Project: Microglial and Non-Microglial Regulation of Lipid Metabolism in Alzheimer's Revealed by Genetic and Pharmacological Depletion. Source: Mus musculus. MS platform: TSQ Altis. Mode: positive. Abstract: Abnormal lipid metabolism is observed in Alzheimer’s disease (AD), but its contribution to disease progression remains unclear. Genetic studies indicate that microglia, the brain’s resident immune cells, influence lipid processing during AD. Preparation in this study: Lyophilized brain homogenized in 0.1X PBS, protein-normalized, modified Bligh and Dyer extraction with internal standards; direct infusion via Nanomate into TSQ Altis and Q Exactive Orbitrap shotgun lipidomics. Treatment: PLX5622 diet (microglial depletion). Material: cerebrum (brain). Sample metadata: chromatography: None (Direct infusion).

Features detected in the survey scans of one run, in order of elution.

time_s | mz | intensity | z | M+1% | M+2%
403 | 911.6 | 2.6e5 | - | - | -
403 | 989.0 | 2.5e5 | - | - | -
403 | 960.8 | 2.5e5 | - | - | -
403 | 979.0 | 2.2e5 | - | - | -
403 | 919.9 | 2.0e5 | - | - | -
404 | 678.1 | 2.5e5 | - | - | -
404 | 625.8 | 2.5e5 | - | - | -
404 | 891.2 | 2.2e5 | - | - | -
404 | 685.4 | 2.0e5 | - | - | -
405 | 980.6 | 2.6e5 | - | - | -
405 | 982.7 | 2.5e5 | - | - | -
405 | 651.1 | 2.4e5 | - | - | -
405 | 936.8 | 2.4e5 | - | - | -
405 | 659.3 | 2.3e5 | - | - | -
405 | 635.6 | 1.9e5 | - | - | -
406 | 656.3 | 2.5e5 | - | - | -
406 | 859.3 | 2.5e5 | - | - | -
406 | 627.9 | 1.6e5 | - | - | -
406 | 918.2 | 2.7e5 | - | - | -
406 | 893.2 | 2.6e5 | - | - | -
406 | 998.7 | 2.6e5 | - | - | -
406 | 967.4 | 2.4e5 | - | - | -
406 | 909.8 | 2.2e5 | - | - | -
406 | 955.1 | 1.6e5 | - | - | -
407 | 936.5 | 2.6e5 | - | - | -
407 | 904.1 | 2.6e5 | - | - | -
407 | 984.9 | 2.5e5 | - | - | -
407 | 964.3 | 2.5e5 | - | - | -
407 | 661.9 | 2.3e5 | - | - | -
407 | 635.2 | 2.2e5 | - | - | -
407 | 922.2 | 2.2e5 | - | - | -
407 | 657.2 | 2.1e5 | - | - | -
407 | 663.0 | 2.0e5 | - | - | -
408 | 933.6 | 2.6e5 | - | - | -
408 | 975.2 | 2.5e5 | 1 | 84 | -
408 | 994.3 | 2.5e5 | - | - | -
408 | 951.9 | 2.4e5 | - | - | -
408 | 671.2 | 2.1e5 | - | - | -
408 | 656.6 | 2.0e5 | - | - | -
408 | 666.2 | 1.7e5 | - | - | -
